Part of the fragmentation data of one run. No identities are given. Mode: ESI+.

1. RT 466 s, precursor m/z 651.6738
102.066 [647], 111.071 [62], 113.058 [59], 115.074 [56], 117.090 [133], 124.080 [652], 131.070 [73], 133.085 [999], 134.088 [53], 144.077 [214], 146.093 [320], 155.098 [211], 166.090 [178], 168.107 [131], 177.112 [423], 188.103 [92], 210.115 [59], 221.138 [94]

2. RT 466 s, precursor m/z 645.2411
102.067 [770], 111.072 [69], 117.090 [108], 124.080 [599], 131.070 [82], 133.085 [999], 134.088 [79], 144.076 [257], 146.093 [309], 155.099 [182], 166.089 [138], 168.107 [102], 177.113 [433], 188.102 [82], 190.120 [69], 199.125 [82], 221.139 [94], 232.129 [57]

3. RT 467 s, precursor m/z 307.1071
105.069 [78], 112.021 [179], 116.016 [999], 118.064 [41], 119.085 [96], 128.061 [62], 129.069 [77], 130.065 [110], 131.072 [149], 144.011 [197], 146.096 [86], 161.042 [73], 162.022 [196], 170.097 [49], 171.104 [53], 176.053 [54], 204.084 [143], 307.111 [81]

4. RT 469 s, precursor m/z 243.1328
97.027 [114], 113.059 [73], 115.054 [229], 117.069 [445], 128.062 [75], 141.068 [74], 152.062 [121], 153.069 [100], 165.069 [95], 167.086 [81], 181.066 [61], 194.096 [140], 197.084 [86], 222.092 [74], 225.079 [108], 239.095 [162], 240.102 [999], 241.105 [226]

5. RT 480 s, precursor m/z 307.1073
105.070 [150], 112.022 [92], 116.016 [999], 118.064 [117], 129.069 [144], 130.065 [104], 131.071 [222], 135.091 [91], 136.973 [263], 144.011 [163], 149.023 [85], 161.040 [84], 162.021 [205], 170.095 [92], 171.106 [81], 176.054 [84], 204.083 [82], 270.146 [105]

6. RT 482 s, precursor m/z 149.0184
95.048 [117], 103.053 [999], 104.057 [84], 105.043 [207], 106.067 [75], 107.048 [95], 111.012 [64], 111.044 [68], 115.054 [95], 116.055 [35], 117.065 [44], 118.909 [62], 121.030 [702], 122.031 [88], 122.082 [55], 131.052 [70], 132.068 [44], 134.923 [48]

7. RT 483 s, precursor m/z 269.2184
95.086 [93], 103.054 [53], 105.033 [999], 106.035 [60], 118.925 [59], 123.043 [178], 129.071 [69], 131.041 [62], 137.026 [53], 140.993 [67], 149.020 [76], 151.000 [113], 160.009 [56], 165.068 [125], 166.099 [59], 171.148 [56], 179.071 [66], 229.085 [115]

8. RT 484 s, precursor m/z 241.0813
105.068 [511], 115.053 [879], 120.080 [767], 128.059 [480], 129.069 [767], 134.977 [464], 143.087 [504], 149.024 [712], 152.061 [552], 153.068 [616], 154.073 [671], 161.043 [616], 165.071 [903], 166.077 [464], 167.086 [944], 178.078 [999], 221.094 [631], 239.106 [616]

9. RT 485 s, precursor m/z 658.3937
99.080 [51], 102.066 [669], 113.058 [63], 117.091 [179], 124.080 [540], 131.070 [87], 133.086 [999], 134.089 [73], 144.076 [192], 146.093 [293], 155.099 [189], 166.090 [199], 168.107 [156], 177.112 [409], 188.103 [121], 190.120 [53], 221.139 [109], 232.129 [77]

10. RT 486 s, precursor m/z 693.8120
99.079 [59], 102.066 [584], 113.060 [73], 117.090 [164], 124.080 [503], 131.070 [78], 133.085 [999], 144.076 [195], 146.093 [272], 155.098 [134], 166.090 [200], 168.107 [130], 177.111 [401], 188.103 [99], 190.120 [71], 210.116 [73], 221.137 [67], 232.131 [54]

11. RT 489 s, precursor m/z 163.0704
95.018 [225], 95.046 [218], 96.078 [211], 107.048 [556], 108.053 [352], 115.053 [802], 117.068 [274], 119.049 [352], 121.060 [232], 122.060 [211], 123.006 [211], 126.050 [274], 128.062 [260], 133.063 [295], 134.036 [317], 135.080 [422], 139.054 [668], 152.062 [999]

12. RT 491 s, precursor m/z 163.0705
105.981 [275], 107.048 [347], 109.010 [296], 115.052 [673], 117.055 [418], 117.070 [999], 119.047 [500], 120.056 [418], 121.009 [306], 121.075 [418], 133.063 [347], 134.959 [285], 135.079 [683], 139.053 [316], 143.038 [387], 144.083 [408], 152.062 [703], 159.081 [306]

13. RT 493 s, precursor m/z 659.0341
102.067 [363], 117.090 [189], 124.080 [519], 131.069 [95], 133.085 [999], 144.077 [104], 146.093 [426], 155.099 [237], 166.090 [155], 168.107 [276], 177.112 [654], 188.103 [84], 190.120 [135], 199.125 [228], 210.116 [83], 221.138 [300], 243.152 [137], 265.164 [155]

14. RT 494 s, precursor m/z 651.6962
99.079 [49], 102.066 [790], 111.073 [54], 113.059 [57], 115.074 [57], 117.090 [176], 124.080 [553], 131.069 [111], 133.085 [999], 144.077 [183], 146.093 [358], 155.099 [168], 166.091 [100], 168.107 [130], 177.112 [394], 188.102 [93], 210.118 [68], 221.138 [92]

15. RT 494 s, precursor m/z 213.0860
98.058 [999], 105.043 [325], 107.050 [226], 110.034 [250], 114.091 [209], 115.053 [267], 118.024 [250], 135.044 [250], 138.127 [598], 139.132 [290], 140.145 [302], 154.074 [482], 158.085 [238], 165.069 [784], 194.116 [261], 195.083 [267], 211.073 [337], 211.143 [790]

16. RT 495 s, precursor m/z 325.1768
95.048 [26], 107.047 [37], 115.054 [59], 117.069 [372], 118.071 [34], 120.080 [537], 121.084 [36], 129.068 [33], 131.086 [51], 138.137 [31], 152.947 [68], 155.083 [23], 166.086 [94], 167.089 [25], 198.222 [142], 244.226 [33], 310.160 [66], 325.181 [999]

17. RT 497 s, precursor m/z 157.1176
96.079 [85], 101.037 [151], 103.053 [109], 105.045 [118], 115.053 [907], 116.058 [80], 126.046 [154], 127.054 [378], 128.061 [999], 129.069 [300], 139.055 [85], 141.068 [142], 152.062 [269], 153.069 [859], 154.076 [432], 154.124 [80], 155.060 [470], 155.084 [609]

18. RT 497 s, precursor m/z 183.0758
115.053 [999], 116.971 [77], 117.068 [70], 127.054 [290], 128.061 [719], 129.068 [520], 139.053 [87], 141.070 [167], 152.062 [271], 153.069 [964], 154.076 [371], 155.059 [240], 155.085 [795], 156.089 [74], 163.056 [81], 165.069 [800], 166.073 [161], 181.065 [79]

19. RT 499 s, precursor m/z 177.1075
97.062 [149], 101.002 [131], 103.051 [149], 107.000 [146], 115.053 [859], 116.059 [112], 117.069 [999], 128.061 [541], 129.069 [345], 135.089 [196], 152.064 [121], 153.070 [196], 154.074 [100], 155.060 [290], 155.089 [149], 161.107 [112], 165.071 [128], 165.947 [96]

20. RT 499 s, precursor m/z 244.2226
97.100 [525], 98.059 [999], 103.052 [672], 105.069 [570], 107.048 [429], 117.069 [638], 120.080 [931], 123.042 [485], 129.068 [536], 135.043 [993], 154.074 [457], 163.078 [435], 165.070 [632], 183.077 [576], 194.068 [508], 198.224 [694], 211.076 [880], 212.085 [722]

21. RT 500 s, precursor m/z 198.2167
105.044 [58], 115.053 [999], 116.059 [163], 117.069 [350], 127.054 [157], 128.061 [787], 129.069 [446], 133.064 [51], 141.069 [152], 143.085 [157], 152.062 [147], 153.069 [593], 154.076 [244], 155.060 [311], 155.085 [836], 156.089 [107], 165.070 [256], 183.081 [96]

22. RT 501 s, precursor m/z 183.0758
115.053 [858], 116.058 [102], 127.054 [270], 128.061 [644], 129.069 [434], 139.054 [77], 141.070 [147], 145.064 [58], 152.061 [364], 153.070 [825], 154.076 [385], 155.060 [377], 155.085 [835], 156.089 [124], 164.062 [78], 165.070 [999], 166.074 [121], 181.065 [138]

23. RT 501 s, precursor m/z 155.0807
95.048 [40], 101.038 [27], 102.045 [93], 105.043 [58], 115.054 [684], 116.060 [86], 126.046 [119], 127.053 [430], 128.061 [999], 129.044 [27], 129.068 [431], 130.073 [43], 139.055 [32], 141.069 [44], 145.064 [50], 151.053 [61], 152.062 [551], 153.069 [902]

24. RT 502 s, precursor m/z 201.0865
105.044 [61], 115.053 [966], 116.060 [148], 117.069 [411], 127.053 [162], 128.061 [779], 129.069 [488], 130.073 [53], 141.069 [182], 143.085 [198], 152.062 [127], 153.069 [571], 154.076 [279], 155.060 [286], 155.085 [999], 156.089 [127], 165.070 [268], 183.080 [135]

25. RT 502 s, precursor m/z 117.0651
114.040 [99], 114.127 [264], 115.054 [999]

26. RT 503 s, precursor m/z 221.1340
105.032 [120], 107.086 [115], 115.053 [108], 121.037 [105], 123.021 [153], 128.062 [193], 129.071 [216], 131.068 [98], 135.046 [93], 141.069 [206], 143.021 [93], 149.023 [999], 150.027 [98], 153.066 [95], 155.089 [141], 166.078 [135], 181.100 [203], 191.086 [173]

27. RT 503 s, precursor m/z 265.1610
103.053 [107], 104.014 [102], 105.032 [999], 115.053 [152], 117.069 [145], 123.005 [84], 123.044 [395], 129.071 [89], 137.023 [92], 143.084 [153], 165.072 [161], 166.076 [244], 167.079 [100], 179.070 [98], 181.064 [139], 200.060 [87], 201.057 [95], 226.098 [86]

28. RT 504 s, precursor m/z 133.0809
102.988 [127], 103.052 [224], 104.057 [102], 115.054 [312], 116.059 [434], 117.065 [54], 121.955 [93], 126.043 [136], 127.033 [146], 127.049 [112], 128.061 [999], 128.105 [58], 129.046 [73], 129.067 [127], 131.085 [49]

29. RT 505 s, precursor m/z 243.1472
105.069 [441], 115.052 [275], 117.069 [999], 120.079 [252], 128.061 [423], 129.069 [394], 130.072 [213], 131.085 [472], 141.069 [448], 152.061 [217], 154.074 [286], 155.085 [397], 165.069 [279], 167.085 [350], 181.102 [966], 195.116 [290], 212.081 [266], 223.148 [498]

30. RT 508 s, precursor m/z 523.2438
99.079 [100], 102.066 [898], 105.031 [138], 115.074 [117], 117.090 [82], 124.080 [619], 133.085 [999], 144.077 [211], 146.094 [273], 155.098 [157], 166.088 [86], 177.113 [333], 199.076 [80], 241.123 [603], 242.128 [119], 281.117 [309], 357.150 [84], 505.235 [128]

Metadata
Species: Photorhabdus or Xenorhabdus
Acquired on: impact
Preparation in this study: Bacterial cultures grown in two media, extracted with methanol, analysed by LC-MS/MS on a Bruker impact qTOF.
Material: bacterial culture extract
Method: Bruker impact qTOF LC-MS/MS
Extract: methanol
Dataset: PhotoXeno Thai screen
